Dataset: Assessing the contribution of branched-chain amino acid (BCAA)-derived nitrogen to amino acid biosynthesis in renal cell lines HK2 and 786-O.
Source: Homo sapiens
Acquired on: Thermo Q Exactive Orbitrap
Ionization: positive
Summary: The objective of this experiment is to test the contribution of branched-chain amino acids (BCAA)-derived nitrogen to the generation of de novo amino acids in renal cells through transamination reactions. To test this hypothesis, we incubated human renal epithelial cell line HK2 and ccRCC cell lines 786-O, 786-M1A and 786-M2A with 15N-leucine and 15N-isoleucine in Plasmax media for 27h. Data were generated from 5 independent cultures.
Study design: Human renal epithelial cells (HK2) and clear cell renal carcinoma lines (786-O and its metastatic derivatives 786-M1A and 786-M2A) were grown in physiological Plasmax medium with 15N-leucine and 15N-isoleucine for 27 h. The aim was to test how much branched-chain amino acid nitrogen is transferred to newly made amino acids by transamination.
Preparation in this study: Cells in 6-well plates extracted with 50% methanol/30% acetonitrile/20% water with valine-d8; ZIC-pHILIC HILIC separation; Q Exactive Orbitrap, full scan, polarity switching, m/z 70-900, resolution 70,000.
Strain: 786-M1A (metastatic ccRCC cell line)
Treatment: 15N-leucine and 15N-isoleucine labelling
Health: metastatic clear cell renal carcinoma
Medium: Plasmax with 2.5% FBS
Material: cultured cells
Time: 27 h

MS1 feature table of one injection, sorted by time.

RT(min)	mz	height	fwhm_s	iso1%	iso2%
20.29	88.075	8.8e5	47	-	-
20.29	152.128	2.3e5	271	-	-
20.29	212.085	1.9e5	68	-	-
20.31	304.232	9.9e4	227	-	-
20.33	159.065	2.1e5	232	-	-
20.35	306.253	2.7e5	270	-	-
20.35	202.068	1.2e5	167	-	-
20.38	136.075	1.0e6	38	-	-
20.38	164.066	6.6e5	262	-	-
20.38	141.050	2.6e5	191	-	-
20.38	171.959	9.5e4	139	-	-
20.42	132.076	3.6e5	5	-	-
20.42	137.070	2.8e5	6	-	-
20.44	125.038	1.4e5	142	-	-
20.44	256.058	1.1e5	108	-	-
20.46	143.039	8.6e5	86	-	-
20.48	119.039	2.9e5	136	-	-
20.48	212.127	1.3e5	26	-	-
20.48	159.007	1.0e5	123	-	-
20.53	182.023	7.2e5	206	-	-
20.53	197.016	1.2e5	113	-	-
20.55	318.263	8.8e4	43	-	-
20.57	236.072	2.8e5	133	-	-
20.59	102.013	9.3e4	74	-	-
20.63	462.145	2.6e5	236	46	27
20.63	163.029	8.6e4	91	-	-
20.66	374.061	2.5e5	150	-	-
20.66	445.163	1.1e5	30	-	-
20.68	124.041	1.2e5	161	-	-
20.70	236.896	1.3e5	122	-	-
20.70	304.936	1.1e5	30	-	-
20.72	116.001	1.9e5	159	-	-
20.72	141.091	1.9e5	230	-	-
20.72	166.046	1.8e5	152	-	-
20.72	280.910	1.0e5	70	-	-
20.74	372.064	2.8e5	153	-	-
20.74	223.050	1.5e5	191	-	-
20.76	212.124	1.1e5	27	-	-
20.78	135.101	1.0e6	9	-	-
20.78	216.066	8.0e5	136	-	-
20.78	140.997	2.9e5	186	-	-
20.78	215.163	1.9e5	262	-	-
20.80	332.278	3.2e5	152	-	-
20.80	342.860	8.9e4	34	-	-
20.80	113.059	8.8e4	30	-	-
20.83	275.103	1.2e5	96	-	-
20.87	120.023	1.6e5	118	-	-
20.87	79.021	1.3e5	135	-	-
20.89	348.027	2.0e5	268	-	-
20.89	302.868	8.8e4	134	-	-
20.91	177.112	1.2e5	235	-	-
20.93	169.122	9.2e4	234	-	-
20.93	127.074	8.6e4	25	-	-
20.96	376.059	1.0e5	141	-	-
21.00	215.093	1.5e5	144	-	-
21.04	98.984	9.0e5	18	-	-
21.04	143.039	8.3e5	50	-	-
21.04	114.055	8.5e4	72	-	-
21.06	236.112	4.4e5	257	-	-
21.09	212.105	2.3e5	204	-	-
21.09	213.093	1.7e5	198	-	-
21.11	212.086	2.1e5	75	-	-
21.11	168.068	9.0e4	25	-	-
21.13	112.120	2.8e5	301	-	-
21.13	212.084	2.4e5	93	-	-
21.13	304.229	1.2e5	245	-	-
21.13	100.039	1.2e5	170	-	-
21.13	227.127	9.8e4	123	-	-
21.15	288.224	1.0e6	293	12	-
21.15	214.098	2.8e5	145	-	-
21.15	143.106	1.5e5	221	-	-
21.15	130.966	1.2e5	80	-	-
21.15	260.185	1.1e5	44	-	-
21.15	126.052	9.7e4	97	-	-
21.17	244.154	9.8e4	182	-	-
21.17	154.058	8.4e4	132	-	-
21.19	526.429	2.8e5	15	31	-
21.19	570.455	1.8e5	19	-	-
21.19	556.440	1.3e5	17	-	-
21.19	614.481	8.9e4	30	-	-
21.23	196.080	2.9e5	206	-	-
21.23	468.388	2.2e5	15	-	-
21.23	512.414	1.7e5	18	-	-
21.23	343.294	9.9e4	21	-	-
21.23	173.116	8.6e4	49	-	-
21.26	88.075	1.0e6	27	5	-
21.26	482.403	3.9e5	15	30	-
21.26	254.173	1.8e5	36	-	-
21.26	406.221	1.2e5	28	-	-
21.28	424.361	2.7e5	17	40	-
21.28	271.200	1.3e5	30	-	-
21.30	260.221	6.3e5	18	17	-
21.30	251.174	4.5e5	32	-	-
21.30	496.419	2.4e5	13	-	-
21.30	540.445	1.5e5	13	-	-
21.30	293.221	1.2e5	18	-	-
21.30	127.075	1.0e5	14	-	-
21.30	294.205	9.5e4	45	-	-
21.32	98.984	1.2e6	17	-	-
21.32	316.187	9.6e5	19	20	-
21.32	232.190	5.2e5	37	-	-
21.32	438.377	4.5e5	13	29	-
21.32	452.393	2.4e5	16	32	-
21.32	282.203	2.1e5	18	-	-
21.32	161.095	1.5e5	24	-	-
21.32	115.075	1.2e5	212	-	-
21.32	234.184	1.1e5	19	-	-
21.32	212.164	1.1e5	42	-	-
21.32	327.205	9.3e4	14	-	-
21.34	394.351	5.1e5	14	21	-
21.34	380.335	3.2e5	17	25	-
21.34	332.161	2.5e5	19	-	-
21.34	220.132	2.0e5	17	-	-
21.36	313.189	1.9e5	17	-	-
21.36	212.108	1.6e5	44	-	-
21.36	230.247	1.5e5	22	-	-
21.36	261.159	1.2e5	61	-	-
21.36	330.216	9.3e4	23	-	-
21.39	326.208	2.0e5	17	-	-
21.39	327.027	1.3e5	66	-	-
21.39	329.024	1.2e5	39	-	-
21.39	319.283	8.4e4	14	-	-
21.41	408.367	2.9e5	15	37	-
21.41	336.309	2.3e5	15	-	-
21.41	154.122	1.4e5	39	-	-
21.41	228.195	1.1e5	31	-	-
21.41	224.164	1.1e5	31	-	-
21.41	252.178	1.1e5	28	-	-
21.41	194.153	8.4e4	18	-	-
21.43	98.984	1.1e6	17	-	-
21.43	350.325	3.6e5	14	-	-
21.43	247.226	1.3e5	32	-	-
21.43	264.252	1.0e5	36	-	-
21.43	227.200	9.7e4	44	-	-
21.43	123.964	9.5e4	69	-	-
21.45	338.265	7.8e5	13	17	-
21.45	364.341	2.0e5	13	-	-
21.45	180.101	1.6e5	54	-	-
21.45	209.164	1.5e5	24	-	-
21.45	327.023	8.5e4	42	-	-
21.47	244.226	2.4e5	17	-	-
21.47	196.169	1.1e5	23	-	-
21.47	226.179	1.0e5	71	-	-
21.47	278.210	1.0e5	15	-	-
21.49	290.185	3.8e5	19	-	-
21.49	198.185	2.9e5	39	-	-
21.49	150.026	1.2e5	93	-	-
21.49	235.180	1.1e5	19	-	-
21.49	292.283	1.1e5	28	-	-
21.49	254.247	1.0e5	26	-	-
21.51	344.314	2.5e5	15	-	-
21.51	258.278	2.2e5	13	-	-
21.51	301.140	1.6e5	28	-	-
21.51	306.299	1.3e5	15	-	-
21.51	272.257	1.3e5	19	-	-
21.51	289.272	1.2e5	14	-	-
21.51	248.175	9.5e4	19	-	-
21.51	280.262	9.3e4	15	-	-
21.54	205.085	1.8e5	26	-	-
21.54	366.296	1.1e5	12	-	-
21.56	172.169	1.4e5	24	-	-
21.56	315.252	1.3e5	14	-	-
21.58	238.179	2.2e5	32	-	-
21.58	208.169	1.6e5	31	-	-
21.58	221.153	9.0e4	30	-	-
21.58	186.184	8.9e4	26	-	-
21.60	121.966	1.8e5	84	-	-
21.60	228.231	1.4e5	23	-	-
21.60	221.172	1.3e5	17	-	-
21.62	247.179	1.2e5	21	-	-
21.66	98.984	9.1e5	12	-	-
21.66	220.169	8.5e5	19	-	-
21.66	250.987	2.4e5	32	-	-
21.66	222.184	9.2e4	18	-	-
21.68	200.200	2.2e5	26	-	-
21.77	83.060	8.1e5	37	-	-
21.80	419.314	1.6e5	34	-	-
21.84	181.169	1.2e5	18	-	-
21.84	144.976	1.1e5	27	-	-
21.84	327.027	8.4e4	26	-	-
21.86	85.051	1.7e5	97	-	-
21.88	98.984	8.8e5	22	-	-
21.88	144.987	1.1e5	22	-	-
21.88	144.977	9.6e4	12	-	-
22.08	100.112	1.1e6	263	-	-
22.08	373.234	1.2e5	22	-	-
22.08	144.976	1.0e5	19	-	-
22.12	385.316	8.7e4	80	-	-
22.14	372.231	4.0e5	22	-	-
22.18	151.032	1.1e6	39	8	-
22.27	462.359	8.4e4	62	-	-
22.29	100.112	1.1e6	15	-	-
22.46	98.984	8.0e5	43	-	-
22.61	83.060	1.1e6	50	-	-
22.61	199.180	1.2e5	14	-	-
22.70	144.987	1.0e5	41	-	-
22.81	144.976	8.9e4	35	-	-
22.83	358.215	1.6e5	30	-	-
22.96	315.299	1.8e5	28	-	-
23.07	98.984	7.9e5	19	-	-
23.13	144.975	9.7e4	18	-	-
23.48	98.984	7.1e5	21	-	-
23.48	144.975	8.7e4	10	-	-
23.65	304.299	9.8e5	32	25	-
23.65	98.984	6.9e5	6	-	-
23.71	101.071	9.4e5	108	-	-
23.80	84.044	9.8e5	16	-	-
23.84	144.987	9.2e4	36	-	-
24.18	98.984	7.1e5	66	-	-
24.38	144.987	9.6e4	44	-	-
24.53	84.044	1.0e6	41	-	-
24.62	144.976	9.0e4	31	-	-
